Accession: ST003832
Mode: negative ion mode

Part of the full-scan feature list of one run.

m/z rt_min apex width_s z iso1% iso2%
244.964 18.65 1.7e5 4 - - -
449.862 18.65 1.7e5 15 - - -
387.879 18.65 1.5e5 9 - - -
334.870 18.65 1.4e5 28 - - -
294.882 18.65 1.4e5 25 - - -
483.875 18.65 1.2e5 4 - - -
628.831 18.65 1.2e5 20 - - -
614.305 18.65 1.1e5 9 - - -
85.752 18.65 9.4e4 9 - - -
654.302 18.65 7.3e4 9 - - -
272.947 18.65 6.3e4 6 - - -
311.939 18.67 8.9e4 25 - - -
124.972 18.68 3.0e5 34 - - -
768.088 18.68 1.7e5 7 - - -
294.771 18.68 1.3e5 5 - - -
105.936 18.68 1.1e5 4 - - -
350.931 18.68 1.1e5 15 - - -
402.373 18.68 1.1e5 23 - - -
951.196 18.68 1.0e5 6 - - -
306.923 18.68 9.2e4 26 - - -
295.042 18.68 8.0e4 8 - - -
294.877 18.68 7.4e4 4 - - -
440.617 18.68 6.4e4 10 - - -
228.944 18.70 3.5e5 7 - - -
257.922 18.70 1.6e5 22 - - -
335.055 18.70 8.8e4 8 - - -
334.732 18.70 7.4e4 7 - - -
896.044 18.70 1.6e5 6 - - -
139.001 18.70 1.1e5 6 - - -
225.969 18.70 1.0e5 11 - - -
288.888 18.70 8.3e4 6 - - -
438.866 18.70 5.9e4 6 - - -
440.902 18.70 5.5e4 9 - - -
305.921 18.70 5.4e4 4 - - -
674.303 18.70 5.3e4 9 - - -
571.823 18.70 5.1e4 6 - - -
335.399 18.73 1.7e5 22 - - -
386.881 18.73 7.9e4 6 - - -
360.895 18.73 3.8e4 15 - - -
401.087 18.74 7.9e4 5 - - -
228.840 18.75 2.1e5 7 - - -
984.182 18.75 1.5e5 6 - - -
228.835 18.75 6.0e4 4 - - -
697.110 18.77 4.0e4 4 - - -
122.932 18.77 1.5e5 10 - - -
878.717 18.77 1.4e5 6 - - -
838.399 18.77 1.2e5 7 - - -
228.844 18.77 1.1e5 9 - - -
335.059 18.77 7.8e4 7 - - -
356.886 18.77 6.5e4 6 - - -
268.910 18.77 5.0e4 4 - - -
354.893 18.77 5.0e4 6 - - -
364.881 18.77 4.5e4 13 - - -
230.948 18.77 4.1e4 4 - - -
412.887 18.79 4.3e4 10 - - -
139.001 18.80 9.7e4 10 - - -
334.738 18.80 9.0e4 7 - - -
944.363 18.80 7.5e4 6 - - -
420.865 18.80 7.0e4 4 - - -
322.889 18.80 3.6e4 3 - - -
189.007 18.82 1.1e5 9 - - -
228.948 18.82 7.2e4 12 - - -
979.349 18.85 1.3e5 10 - - -
182.989 18.85 1.0e5 9 - - -
294.769 18.85 8.8e4 4 - - -
334.733 18.85 7.7e4 4 - - -
163.017 18.85 7.5e4 15 - - -
103.414 18.85 6.7e4 6 - - -
229.028 18.85 6.4e4 6 - - -
81.015 18.85 5.8e4 12 - - -
166.900 18.85 5.0e4 10 - - -
601.806 18.85 4.9e4 4 - - -
169.098 18.85 4.8e4 9 - - -
417.862 18.85 4.6e4 6 - - -
352.895 18.85 3.8e4 4 - - -
372.894 18.87 9.0e4 25 - - -
266.930 18.87 1.2e5 10 - - -
154.948 18.87 8.6e4 9 - - -
246.930 18.87 6.3e4 14 - - -
386.882 18.87 6.3e4 6 - - -
767.753 18.87 6.2e4 7 - - -
966.020 18.90 9.5e4 7 - - -
200.958 18.90 8.2e4 19 - - -
418.867 18.90 4.1e4 9 - - -
825.066 18.92 5.0e4 6 - - -
107.934 18.92 4.1e4 20 - - -
100.989 18.95 7.6e4 9 - - -
100.982 18.95 5.9e4 7 - - -
792.746 18.95 5.4e4 9 - - -
140.966 18.95 4.8e4 18 - - -
146.987 18.95 4.5e4 6 - - -
845.230 18.95 3.6e4 6 - - -
116.960 18.97 3.8e5 6 - - -
693.767 18.97 1.6e5 8 - - -
799.732 18.97 1.1e5 11 - - -
830.054 18.97 7.8e4 9 - - -
794.735 18.97 7.5e4 7 - - -
808.064 18.97 5.5e4 6 - - -
759.413 18.97 5.3e4 8 - - -
843.389 18.97 5.3e4 6 - - -
900.699 18.97 4.9e4 6 - - -
228.843 18.97 4.8e4 5 - - -
123.004 18.97 4.7e4 11 - - -
688.768 18.99 4.7e4 7 - - -
726.752 19.00 1.6e5 11 - - -
779.736 19.00 1.5e5 8 - - -
640.783 19.00 1.5e5 8 1 23 -
746.747 19.00 1.5e5 9 - - -
852.717 19.00 1.1e5 8 - - -
832.717 19.00 8.4e4 9 - - -
885.701 19.00 6.7e4 8 - - -
938.681 19.00 5.9e4 6 - - -
800.058 19.00 5.9e4 6 - - -
905.697 19.00 5.2e4 9 - - -
356.375 19.00 4.2e4 8 - - -
694.269 19.00 4.1e4 7 2 112 -
673.772 19.02 1.6e5 9 1 25 -
408.856 19.02 3.4e5 10 1 15 -
355.874 19.02 3.1e5 11 1 10 -
95.986 19.02 2.8e5 6 - - -
840.708 19.02 2.3e5 9 - - -
734.739 19.02 2.2e5 9 - - -
562.801 19.02 1.8e5 12 1 7 16
620.787 19.02 1.8e5 9 - - -
946.672 19.02 1.2e5 11 - - -
681.758 19.02 1.0e5 8 1 28 -
567.803 19.02 9.0e4 9 1 20 -
587.800 19.02 8.3e4 8 - - -
668.766 19.02 5.7e4 11 - - -
461.838 19.02 5.1e4 9 - - -
114.934 19.02 5.0e4 20 - - -
376.372 19.02 4.1e4 5 2 73 -
456.835 19.04 5.0e5 12 1 6 -
522.807 19.04 3.1e5 12 1 5 9
628.774 19.04 2.9e5 9 1 15 -
375.870 19.05 2.3e5 11 - - -
754.737 19.05 1.3e5 6 - - -
648.770 19.05 9.3e4 6 1 16 -
284.899 19.05 8.8e4 11 - - -
383.857 19.05 7.6e4 8 - - -
701.754 19.05 7.4e4 6 - - -
469.825 19.05 5.9e4 6 - - -
575.790 19.05 5.7e4 6 - - -
595.786 19.05 5.1e4 8 - - -
326.910 19.05 5.1e4 11 - - -
180.959 19.05 5.0e4 14 - - -
139.002 19.05 4.9e4 8 - - -
500.825 19.05 4.8e4 9 - - -
269.901 19.05 4.3e4 9 - - -
112.988 19.05 4.0e4 6 - - -
286.917 19.07 7.0e4 13 - - -
656.756 19.07 4.4e4 6 1 40 -
750.716 19.07 1.5e5 8 - - -
117.929 19.07 1.2e5 15 - - -
856.681 19.07 1.0e5 9 - - -
962.647 19.07 8.4e4 6 - - -
180.933 19.07 7.5e4 18 - - -
288.896 19.07 6.5e4 19 - - -
603.773 19.07 6.3e4 6 1 34 -
762.724 19.07 6.2e4 6 - - -
636.761 19.07 6.2e4 6 1 23 -
689.745 19.07 6.0e4 8 1 41 -
709.741 19.07 5.2e4 6 - - -
392.882 19.07 4.1e4 11 - - -
538.780 19.09 1.7e5 9 1 6 16
644.748 19.09 1.5e5 6 1 20 13
363.861 19.09 9.8e4 8 - - -
583.777 19.09 4.4e4 5 - - -
578.775 19.10 9.7e4 9 - - -
872.654 19.10 7.0e4 9 - - -
697.732 19.10 6.0e4 5 1 39 -
591.764 19.10 3.9e4 5 1 49 -
391.844 19.10 3.8e4 6 1 34 -
611.762 19.10 3.7e4 6 - - -
424.830 19.12 1.2e5 8 1 26 -
652.735 19.12 5.0e4 6 1 44 -
371.848 19.12 4.6e4 8 1 38 -
619.749 19.12 4.0e4 5 1 39 -
432.817 19.12 4.9e5 9 1 8 11
472.809 19.12 2.4e5 10 1 7 16
660.722 19.12 1.0e5 6 1 27 25
766.689 19.12 8.5e4 8 - - -
220.945 19.12 6.2e4 12 - - -
599.751 19.12 5.2e4 5 1 39 -
627.736 19.12 5.2e4 4 1 28 -
493.786 19.12 4.7e4 5 1 25 -
379.835 19.12 4.1e4 6 - - -
700.716 19.12 4.0e4 6 - - -
366.845 19.14 5.1e5 11 1 4 15
554.756 19.14 1.5e5 9 1 7 25
607.738 19.14 3.8e4 5 1 51 -
488.783 19.15 1.5e5 8 1 9 24
676.698 19.15 8.6e4 7 1 36 21
440.804 19.15 8.3e4 3 1 28 -
594.748 19.15 7.7e4 8 - - -
782.663 19.15 6.7e4 6 - - -
888.628 19.15 5.6e4 8 - - -
156.952 19.15 4.5e4 19 - - -
532.773 19.15 4.1e4 7 - - -
112.988 19.15 4.0e4 6 - - -
501.772 19.15 4.0e4 5 1 33 -
904.601 19.15 3.8e4 8 - - -
448.791 19.17 3.5e5 11 1 11 18
570.730 19.17 1.3e5 10 1 7 25
384.817 19.17 8.3e4 13 - - -
180.952 19.17 7.8e4 20 - - -
798.637 19.17 7.5e4 6 - - -
692.672 19.17 6.7e4 8 1 26 28
610.725 19.17 6.0e4 8 - - -
302.891 19.17 4.5e4 14 - - -
116.955 19.17 4.3e4 11 - - -
548.747 19.17 4.1e4 12 - - -
814.610 19.17 3.9e4 8 - - -
643.710 19.17 3.7e4 3 - - -
920.576 19.17 3.6e4 6 - - -
161.958 19.20 2.1e5 22 - - -
504.757 19.20 1.4e5 11 - - -
304.870 19.20 8.1e4 11 - - -
200.942 19.20 7.7e4 22 - - -
626.698 19.20 4.1e4 12 - - -
404.827 19.20 3.8e4 13 - - -
382.819 19.22 4.1e5 13 - - -
262.878 19.22 2.2e5 14 - - -
586.704 19.22 9.2e4 10 1 8 36
466.763 19.22 8.6e4 12 - - -
708.645 19.23 4.8e4 11 - - -
604.676 19.25 3.6e4 20 - - -
99.009 19.25 4.9e5 79 - - -
464.765 19.25 3.1e5 13 - - -
194.909 19.25 2.4e5 20 - - -
602.678 19.25 9.5e4 33 - - -
520.731 19.25 9.3e4 15 - - -
260.906 19.25 5.8e4 21 - - -
846.560 19.25 4.3e4 12 - - -
724.619 19.25 3.8e4 11 - - -
830.583 19.25 3.7e4 11 - - -
642.672 19.27 3.6e4 12 - - -
564.723 19.28 6.7e4 13 - - -
522.729 19.28 4.2e4 15 - - -
740.592 19.28 3.9e4 28 - - -
134.047 19.28 3.6e4 20 - - -
398.793 19.30 3.6e5 20 1 5 28
480.738 19.30 2.5e5 31 1 7 38
82.975 19.30 5.0e4 9 - - -
414.767 19.32 2.6e5 26 1 5 -
336.818 19.33 2.7e5 20 1 5 29
162.948 19.33 1.9e5 28 - - -
119.002 19.33 1.9e5 26 - - -
320.844 19.33 1.9e5 20 1 5 20
97.984 19.33 1.5e5 28 - - -
141.974 19.33 1.5e5 28 - - -
74.968 19.33 1.4e5 29 - - -
298.862 19.33 7.2e4 17 - - -
580.696 19.33 6.8e4 28 - - -
458.757 19.33 6.8e4 24 - - -
442.783 19.33 5.4e4 11 - - -
222.892 19.33 5.3e4 17 - - -
112.988 19.33 4.1e4 14 - - -
196.927 19.33 3.9e4 23 - - -
162.954 19.33 3.8e4 29 - - -
360.798 19.35 1.8e5 22 - - -
498.710 19.35 8.4e4 24 - - -
618.654 19.35 7.5e4 26 1 17 -
536.704 19.35 7.0e4 28 - - -
420.801 19.35 6.1e4 22 - - -
240.858 19.35 4.4e4 19 - - -
156.914 19.35 1.4e5 23 - - -
177.932 19.35 1.1e5 23 - - -
416.765 19.35 1.0e5 21 - - -
436.775 19.35 9.6e4 17 - - -
98.949 19.35 5.5e4 9 - - -
158.970 19.35 4.0e4 29 - - -
718.611 19.35 3.9e4 26 - - -
210.882 19.35 3.6e4 20 - - -
294.826 19.37 1.6e5 21 - - -
430.741 19.43 1.2e5 20 - - -
596.670 19.43 6.1e4 24 - - -
620.652 19.43 4.9e4 23 - - -
238.865 19.43 4.0e4 20 - - -
374.774 19.43 2.9e5 21 1 5 36
496.712 19.43 2.1e5 25 - - -
432.739 19.43 5.4e4 18 - - -
636.626 19.45 3.7e4 20 - - -
101.025 19.46 3.4e5 8 - - -
512.686 19.46 7.8e4 23 - - -
161.953 19.46 5.5e4 33 - - -
114.980 19.46 4.7e4 31 - - -
598.668 19.46 3.6e4 23 1 21 -
634.627 19.48 5.1e4 23 - - -
514.684 19.50 4.0e4 23 - - -
552.678 19.51 4.5e4 23 - - -
474.731 19.54 5.2e4 22 - - -
112.988 19.56 4.3e4 9 - - -
350.871 19.69 4.4e4 5 - - -
228.932 19.69 4.2e4 3 - - -
99.009 19.69 4.4e5 8 - - -
99.009 19.77 4.8e5 6 - - -
94.993 19.77 2.4e5 49 - - -
111.009 19.87 3.5e5 6 - - -
94.993 19.87 2.8e5 6 - - -
128.036 19.87 2.0e5 33 - - -
117.929 19.87 1.6e5 14 1 9 -
570.730 19.87 4.1e4 17 - - -
94.993 19.95 2.5e5 6 - - -
